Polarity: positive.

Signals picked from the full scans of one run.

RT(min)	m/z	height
17.18	478.428	1.9e2
17.18	584.494	1.7e2
17.18	672.616	1.6e2
17.19	396.335	1.9e2
17.19	708.500	1.8e2
17.19	633.592	1.7e2
17.20	763.501	4.7e2
17.20	764.520	4.6e2
17.20	750.510	3.1e2
17.20	660.621	2.3e2
17.20	662.637	2.2e2
17.20	617.562	1.6e2
17.20	678.666	1.6e2
17.21	663.448	2.8e2
17.21	440.356	2.6e2
17.21	624.602	2.3e2
17.21	563.523	2.1e2
17.21	586.518	1.9e2
17.21	623.615	1.6e2
17.22	468.413	2.5e2
17.22	593.565	2.2e2
17.22	700.596	2.2e2
17.22	621.598	1.9e2
17.22	674.632	1.8e2
17.22	664.650	1.7e2
17.23	482.434	3.3e2
17.23	551.521	2.2e2
17.23	628.556	2.1e2
17.23	529.423	1.9e2
17.23	684.591	1.7e2
17.23	440.365	3.1e2
17.23	537.504	2.1e2
17.23	628.547	2.1e2
17.24	510.490	3.0e2
17.24	630.578	2.7e2
17.24	591.544	2.1e2
17.24	567.554	1.8e2
17.24	589.528	1.8e2
17.24	509.470	1.8e2
17.25	560.504	2.7e2
17.25	646.608	2.7e2
17.25	554.549	2.5e2
17.25	579.549	2.3e2
17.25	577.533	2.2e2
17.25	638.638	1.7e2
17.26	572.471	3.2e2
17.26	635.607	1.6e2
17.26	512.412	1.6e2
17.27	648.622	2.6e2
17.27	676.643	1.7e2
17.27	561.492	1.6e2
17.27	640.572	1.6e2
17.27	454.369	1.6e2
17.28	551.515	2.3e2
17.28	450.398	1.6e2
17.28	604.565	3.7e2
17.28	524.502	3.5e2
17.28	634.609	3.1e2
17.28	632.595	3.0e2
17.28	556.453	2.1e2
17.28	410.351	2.1e2
17.28	607.579	2.0e2
17.28	493.443	1.7e2
17.28	698.204	1.6e2
17.29	684.190	6.0e2
17.29	636.623	2.7e2
17.29	518.457	2.2e2
17.30	550.524	4.0e2
17.30	538.518	3.5e2
17.30	454.394	2.6e2
17.30	565.533	2.3e2
17.30	662.640	2.1e2
17.30	561.497	2.0e2
17.30	624.623	2.0e2
17.30	542.433	1.9e2
17.30	658.613	1.7e2
17.31	622.608	3.2e2
17.31	600.516	2.5e2
17.31	540.536	2.4e2
17.32	610.608	2.6e2
17.32	563.516	2.2e2
17.32	699.585	1.9e2
17.32	635.610	1.6e2
17.33	596.591	2.8e2
17.33	621.594	2.0e2
17.33	523.490	2.0e2
17.33	617.561	1.6e2
17.34	517.432	1.7e2
17.34	556.463	2.1e2
17.34	640.571	1.8e2
17.36	642.570	1.9e2
17.36	530.454	1.8e2
17.36	612.526	1.7e2
17.36	419.326	1.6e2
17.37	606.581	3.9e2
17.37	574.518	2.9e2
17.37	542.440	1.8e2
17.38	440.358	2.6e2
17.38	507.455	1.9e2
17.38	438.389	1.8e2
17.38	533.470	1.6e2
17.38	702.538	1.6e2
17.39	860.649	1.7e2
17.39	531.448	1.8e2
17.39	547.485	1.8e2
17.40	524.504	3.3e2
17.40	816.621	2.2e2
17.41	664.650	2.0e2
17.41	539.516	2.0e2
17.41	609.596	1.9e2
17.43	772.598	2.8e2
17.43	612.537	2.1e2
17.43	571.469	1.7e2
17.43	635.607	1.6e2
17.44	568.563	2.4e2
17.44	586.501	2.4e2
17.44	468.417	2.3e2
17.45	728.578	3.4e2
17.45	610.610	2.5e2
17.45	700.599	2.1e2
17.45	556.455	1.8e2
17.45	656.577	1.9e2
17.47	506.459	2.7e2
17.47	658.612	1.8e2
17.47	685.562	1.8e2
17.47	512.505	1.8e2
17.49	640.535	3.4e2
17.49	642.560	2.0e2
17.49	674.631	2.0e2
17.49	615.512	1.9e2
17.50	698.606	1.6e2
17.50	466.425	2.2e2
17.50	589.531	1.8e2
17.50	561.500	1.6e2
17.51	596.502	2.9e2
17.51	452.406	1.7e2
17.51	654.575	1.7e2
17.51	493.435	1.7e2
17.52	557.444	2.1e2
17.52	567.550	1.9e2
17.52	700.607	1.8e2
17.52	626.552	1.6e2
17.53	575.511	1.9e2
17.53	584.504	1.8e2
17.54	634.608	3.0e2
17.54	558.483	2.1e2
17.54	513.411	2.0e2
17.54	586.513	1.9e2
17.55	508.471	3.4e2
17.55	464.413	2.0e2
17.55	509.471	1.9e2
17.55	549.495	1.9e2
17.55	396.334	1.8e2
17.55	598.516	1.8e2
17.55	631.567	1.6e2
17.56	608.591	3.4e2
17.56	510.489	3.0e2
17.56	478.428	2.2e2
17.56	624.624	2.0e2
17.56	542.436	1.8e2
17.56	533.473	1.6e2
17.56	454.394	2.6e2
17.56	628.555	2.1e2
17.56	557.451	1.8e2
17.57	438.389	2.0e2
17.58	570.464	2.2e2
17.58	660.628	2.0e2
17.58	684.584	1.9e2
17.58	498.393	1.7e2
17.59	670.584	1.9e2
17.60	658.601	1.8e2
17.61	445.318	2.3e2
17.61	102.129	2.1e2
17.61	572.479	2.8e2
17.61	357.258	2.1e2
17.61	776.217	1.7e2
17.61	623.606	1.6e2
17.62	401.283	2.3e2
17.64	476.411	1.6e2
17.65	628.549	1.9e2
17.66	600.526	2.1e2
17.67	600.516	2.4e2
17.67	585.486	1.7e2
17.67	584.490	1.6e2
17.67	699.495	2.4e2
17.67	482.440	2.4e2
17.69	520.472	2.8e2
17.69	537.504	2.0e2
17.70	570.469	2.3e2
17.70	640.564	1.8e2
17.71	608.596	3.1e2
17.71	610.608	2.4e2
17.71	662.636	2.1e2
17.71	593.566	1.9e2
17.71	658.608	1.9e2
17.71	617.559	1.9e2
17.71	633.590	1.7e2
17.72	494.458	2.6e2
17.72	628.550	2.2e2
17.72	542.439	2.0e2
17.72	504.442	2.0e2
17.72	464.412	2.0e2
17.72	533.468	1.9e2
17.72	424.370	1.7e2
17.72	595.583	1.6e2
17.72	618.578	3.4e2
17.72	572.474	3.0e2
17.72	602.546	2.7e2
17.72	616.558	2.7e2
17.72	579.541	2.3e2
17.72	644.596	2.0e2
17.72	591.552	1.9e2
17.73	636.620	2.7e2
17.73	540.531	2.5e2
17.73	582.583	2.3e2
17.73	410.350	2.3e2
17.73	642.562	2.0e2
17.73	684.591	1.9e2
17.73	512.507	1.9e2
17.73	589.525	1.8e2
17.73	490.426	1.8e2
17.73	505.437	1.8e2
17.73	545.464	1.6e2
17.74	532.473	2.4e2
17.74	529.424	2.0e2
17.74	558.485	2.0e2
17.74	579.549	2.0e2
17.74	452.409	1.9e2
17.74	491.421	1.7e2
17.74	598.511	1.6e2
17.74	635.612	1.6e2
17.75	440.359	2.5e2
17.75	540.538	2.3e2
17.75	547.483	1.9e2
17.75	533.463	1.8e2
17.75	601.514	1.8e2
17.75	664.650	1.8e2
17.75	631.567	1.7e2
17.75	698.599	1.6e2
17.76	586.497	2.5e2
17.76	660.625	2.2e2
17.76	549.503	2.2e2
17.76	544.472	1.9e2
17.76	507.455	1.8e2
17.76	561.499	1.7e2
17.76	503.417	1.6e2
17.77	492.444	2.4e2
17.77	568.562	2.3e2
17.77	535.488	2.2e2
17.77	615.516	1.9e2
17.77	493.441	1.7e2
17.77	465.406	1.7e2
17.77	678.669	1.6e2
17.78	588.534	2.8e2
17.78	482.437	2.8e2
17.78	600.526	2.2e2
17.78	523.487	2.1e2
17.78	656.569	2.1e2
17.78	553.534	2.0e2
17.78	605.564	1.9e2
17.78	617.566	1.7e2
17.78	559.482	1.6e2
17.78	424.366	1.7e2
17.78	571.473	1.7e2
17.78	479.426	1.6e2
17.79	144.981	5.6e2
17.79	581.568	2.0e2
17.80	486.816	4.4e2
17.80	146.982	3.8e2
17.80	527.839	2.5e2
17.80	103.958	2.3e2
17.81	490.807	1.7e3
17.81	449.786	6.8e2
17.81	574.684	6.6e2
17.81	467.795	6.5e2
17.81	334.875	5.5e2
17.81	139.988	5.5e2
17.81	190.983	5.5e2
17.82	336.872	7.6e2
17.82	102.509	6.4e2
17.82	184.986	4.8e2
17.82	340.871	4.5e2
17.82	192.980	4.2e2
17.82	103.509	3.8e2
17.82	152.956	3.4e2
17.82	194.980	3.3e2
17.82	104.509	3.1e2
17.82	125.960	2.9e2
17.82	107.964	2.7e2
17.82	109.963	2.1e2
17.83	139.926	6.1e2
17.83	141.924	5.6e2
17.83	180.954	4.8e2
17.83	143.923	3.5e2
17.83	285.856	3.0e2
17.83	144.984	4.2e2
17.84	172.956	7.9e2
17.84	174.957	4.8e2
17.84	131.932	4.4e2
17.84	128.954	2.6e2
17.87	151.954	2.1e2
17.88	299.890	1.8e2
17.89	182.984	6.1e2
17.89	110.019	5.1e2
17.89	149.956	3.4e2
17.89	111.978	2.2e2
17.89	130.968	3.8e2
17.91	295.881	2.1e2
17.93	159.971	1.8e2
17.94	158.961	7.4e2
17.94	408.784	1.7e2
17.95	141.955	9.8e2
17.95	258.885	3.6e2
17.95	295.884	2.0e2
17.96	154.990	4.7e2
17.96	139.968	1.6e2
17.99	287.887	4.8e2
17.99	363.788	1.6e2
18.02	113.960	8.5e2
18.05	246.863	3.2e2
